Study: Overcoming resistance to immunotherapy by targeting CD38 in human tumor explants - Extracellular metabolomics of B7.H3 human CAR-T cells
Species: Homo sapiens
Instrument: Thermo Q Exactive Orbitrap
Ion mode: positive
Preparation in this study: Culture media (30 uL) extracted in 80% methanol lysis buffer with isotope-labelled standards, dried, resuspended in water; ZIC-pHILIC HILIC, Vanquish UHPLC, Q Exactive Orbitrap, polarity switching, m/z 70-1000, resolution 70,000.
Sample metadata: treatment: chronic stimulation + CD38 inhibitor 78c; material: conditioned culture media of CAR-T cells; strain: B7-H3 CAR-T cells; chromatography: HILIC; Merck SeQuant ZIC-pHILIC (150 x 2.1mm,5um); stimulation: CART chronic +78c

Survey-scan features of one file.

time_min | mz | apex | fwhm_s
11.05 | 301.150 | 6.5e5 | 13
11.05 | 392.288 | 4.8e5 | 250
11.05 | 340.666 | 4.5e5 | 10
11.05 | 187.119 | 3.7e5 | 14
11.05 | 364.171 | 3.6e5 | 12
11.07 | 341.164 | 2.5e6 | 9
11.07 | 359.154 | 2.1e6 | 14
11.07 | 337.199 | 2.0e6 | 13
11.07 | 548.261 | 1.6e6 | 12
11.07 | 457.131 | 1.4e6 | 14
11.07 | 217.130 | 7.3e5 | 30
11.07 | 362.172 | 6.7e5 | 9
11.07 | 337.012 | 5.7e5 | 13
11.07 | 257.125 | 4.6e5 | 16
11.09 | 519.124 | 1.5e6 | 12
11.09 | 84.292 | 6.3e5 | 14
11.09 | 70.065 | 5.6e5 | 18
11.09 | 265.112 | 5.3e5 | 17
11.09 | 278.124 | 4.2e5 | 20
11.09 | 70.064 | 3.8e5 | 10
11.09 | 202.125 | 3.7e5 | 10
11.11 | 363.168 | 2.3e6 | 13
11.11 | 175.119 | 2.2e6 | 16
11.11 | 440.150 | 2.0e6 | 13
11.11 | 320.165 | 1.8e6 | 14
11.11 | 247.104 | 1.3e6 | 13
11.11 | 415.149 | 8.2e5 | 12
11.11 | 305.146 | 4.7e5 | 23
11.11 | 245.125 | 4.6e5 | 16
11.13 | 257.161 | 8.8e5 | 14
11.13 | 111.044 | 8.1e5 | 22
11.13 | 266.150 | 8.0e5 | 14
11.13 | 260.113 | 7.8e5 | 12
11.13 | 353.167 | 6.9e5 | 14
11.13 | 291.167 | 6.2e5 | 13
11.13 | 275.171 | 5.6e5 | 13
11.13 | 158.093 | 3.5e5 | 15
11.15 | 114.092 | 2.3e6 | 10
11.15 | 110.060 | 1.3e6 | 51
11.15 | 337.331 | 6.4e5 | 13
11.15 | 215.103 | 6.4e5 | 28
11.15 | 206.114 | 5.1e5 | 14
11.15 | 147.085 | 4.3e5 | 35
11.15 | 351.151 | 4.0e5 | 20
11.15 | 216.123 | 3.5e5 | 22
11.16 | 553.180 | 5.8e5 | 10
11.18 | 173.092 | 8.5e5 | 49
11.18 | 342.140 | 5.4e5 | 5
11.18 | 231.061 | 5.0e5 | 9
11.20 | 314.108 | 1.1e6 | 10
11.20 | 260.088 | 3.9e5 | 13
11.22 | 274.056 | 1.4e6 | 9
11.22 | 130.086 | 1.1e6 | 18
11.22 | 291.155 | 6.8e5 | 14
11.22 | 331.148 | 5.3e5 | 12
11.24 | 323.156 | 1.7e6 | 12
11.24 | 184.108 | 7.9e5 | 67
11.24 | 203.139 | 4.7e5 | 15
11.26 | 315.153 | 2.5e6 | 14
11.26 | 210.061 | 2.1e6 | 9
11.28 | 104.071 | 3.8e6 | 38
11.28 | 83.060 | 3.7e6 | 51
11.28 | 112.087 | 2.6e6 | 38
11.28 | 130.159 | 2.3e6 | 72
11.28 | 204.148 | 1.3e6 | 16
11.28 | 252.993 | 1.0e6 | 20
11.28 | 181.009 | 6.3e5 | 32
11.28 | 172.108 | 5.7e5 | 17
11.28 | 84.081 | 3.9e5 | 17
11.30 | 158.129 | 6.4e5 | 16
11.30 | 365.083 | 5.8e5 | 23
11.30 | 362.070 | 4.9e5 | 14
11.32 | 138.055 | 1.1e6 | 14
11.32 | 110.071 | 7.9e5 | 54
11.32 | 419.080 | 3.7e5 | 10
11.34 | 300.108 | 6.2e5 | 12
11.34 | 203.159 | 4.3e5 | 16
11.36 | 114.092 | 1.9e6 | 28
11.36 | 157.080 | 3.8e5 | 54
11.41 | 417.064 | 4.1e5 | 10
11.43 | 145.097 | 1.1e6 | 34
11.43 | 283.019 | 1.0e6 | 10
11.43 | 127.039 | 9.5e5 | 10
11.43 | 258.061 | 8.7e5 | 10
11.43 | 299.037 | 8.1e5 | 10
11.43 | 225.016 | 7.4e5 | 10
11.43 | 221.150 | 6.2e5 | 13
11.43 | 234.077 | 5.6e5 | 59
11.43 | 243.027 | 5.4e5 | 12
11.43 | 261.037 | 4.4e5 | 10
11.43 | 207.005 | 4.4e5 | 9
11.45 | 474.089 | 7.9e5 | 27
11.45 | 127.087 | 7.9e5 | 39
11.45 | 236.124 | 5.1e5 | 21
11.47 | 247.056 | 1.1e6 | 10
11.47 | 452.082 | 4.5e5 | 12
11.49 | 434.106 | 8.0e5 | 10
11.51 | 329.047 | 7.5e5 | 12
11.51 | 341.047 | 5.7e5 | 12
11.55 | 381.065 | 5.4e5 | 12
11.55 | 296.161 | 4.0e5 | 15
11.59 | 295.094 | 2.0e6 | 12
11.59 | 145.061 | 8.7e5 | 20
11.59 | 411.111 | 3.8e5 | 14
11.61 | 464.130 | 9.7e5 | 12
11.65 | 276.155 | 1.0e6 | 11
11.67 | 346.088 | 3.5e5 | 14
11.69 | 130.098 | 2.8e6 | 35
11.75 | 291.155 | 7.5e5 | 25
11.75 | 192.051 | 6.4e5 | 11
11.75 | 293.102 | 5.0e5 | 15
11.75 | 311.171 | 4.1e5 | 22
11.76 | 173.104 | 1.2e6 | 13
11.76 | 273.145 | 4.9e5 | 27
11.82 | 310.169 | 2.6e6 | 26
11.82 | 331.148 | 5.3e5 | 26
11.84 | 364.099 | 2.6e6 | 13
11.84 | 386.081 | 3.7e5 | 12
11.88 | 201.984 | 1.3e6 | 13
11.88 | 238.038 | 4.4e5 | 11
11.90 | 347.072 | 5.7e5 | 13
11.94 | 147.113 | 8.3e5 | 21
11.96 | 619.167 | 2.3e6 | 12
11.96 | 307.077 | 1.4e6 | 12
11.96 | 320.109 | 3.9e5 | 19
12.02 | 164.067 | 2.3e6 | 25
12.02 | 195.025 | 1.7e6 | 9
12.02 | 141.051 | 6.4e5 | 24
12.02 | 124.041 | 4.8e5 | 15
12.10 | 249.072 | 5.9e5 | 12
12.10 | 262.888 | 4.7e5 | 20
12.12 | 142.939 | 8.0e5 | 20
12.18 | 657.236 | 6.7e5 | 38
12.18 | 292.103 | 5.9e5 | 37
12.18 | 201.040 | 4.9e5 | 13
12.20 | 133.028 | 5.2e5 | 8
12.20 | 137.983 | 4.6e5 | 13
12.20 | 244.024 | 4.0e5 | 14
12.20 | 248.022 | 3.7e5 | 7
12.22 | 465.926 | 3.6e5 | 12
12.24 | 274.092 | 1.4e6 | 28
12.24 | 202.997 | 4.0e5 | 15
12.26 | 312.971 | 4.3e5 | 12
12.28 | 297.057 | 1.4e6 | 14
12.28 | 256.030 | 1.3e6 | 13
12.28 | 353.998 | 6.8e5 | 12
12.28 | 274.041 | 5.4e5 | 12
12.30 | 404.026 | 4.2e5 | 13
12.36 | 215.016 | 8.3e5 | 11
12.45 | 116.074 | 3.6e5 | 16
12.47 | 315.153 | 1.3e6 | 15
12.47 | 191.139 | 1.0e6 | 14
12.47 | 163.108 | 5.4e5 | 18
12.47 | 177.087 | 4.8e5 | 18
12.49 | 70.065 | 3.2e6 | 16
12.49 | 155.079 | 7.1e5 | 16
12.49 | 344.185 | 4.0e5 | 13
12.49 | 265.187 | 3.5e5 | 12
12.51 | 177.061 | 1.1e6 | 14
12.55 | 134.101 | 3.6e6 | 6
12.55 | 116.066 | 5.6e5 | 15
12.55 | 133.092 | 5.5e5 | 14
12.55 | 134.094 | 5.1e5 | 14
12.57 | 189.135 | 2.3e6 | 19
12.57 | 123.055 | 5.7e5 | 55
12.59 | 319.077 | 4.3e5 | 12
12.65 | 118.086 | 2.1e6 | 6
12.65 | 255.098 | 3.6e5 | 45
12.71 | 156.077 | 2.8e6 | 23
12.73 | 289.151 | 4.9e5 | 32
12.77 | 130.086 | 2.7e6 | 7
12.77 | 144.102 | 5.8e5 | 18
12.80 | 128.954 | 4.6e5 | 47
12.82 | 130.086 | 2.7e6 | 9
12.84 | 101.071 | 2.6e6 | 32
12.88 | 132.066 | 1.1e6 | 91
12.88 | 251.124 | 7.5e5 | 22
12.94 | 309.079 | 4.4e5 | 13
12.96 | 203.151 | 8.0e5 | 18
12.98 | 156.077 | 3.4e6 | 19
12.98 | 130.050 | 1.4e6 | 57
12.98 | 309.129 | 7.5e5 | 5
13.06 | 319.161 | 1.4e6 | 30
13.14 | 156.077 | 3.7e6 | 7
13.14 | 229.130 | 5.4e5 | 27
13.18 | 104.071 | 1.7e6 | 75
13.28 | 118.086 | 3.4e6 | 38
13.28 | 234.077 | 7.7e5 | 80
13.28 | 248.143 | 6.1e5 | 24
13.28 | 168.139 | 3.7e5 | 77
13.30 | 290.124 | 1.1e6 | 65
13.30 | 110.071 | 5.2e5 | 66
13.30 | 144.982 | 3.5e5 | 80
13.32 | 83.060 | 2.4e6 | 69
13.32 | 337.172 | 2.3e6 | 76
13.32 | 145.061 | 1.8e6 | 20
13.32 | 487.214 | 7.6e5 | 13
13.32 | 133.105 | 4.0e5 | 62
13.34 | 325.161 | 9.7e5 | 15
13.34 | 189.135 | 9.1e5 | 15
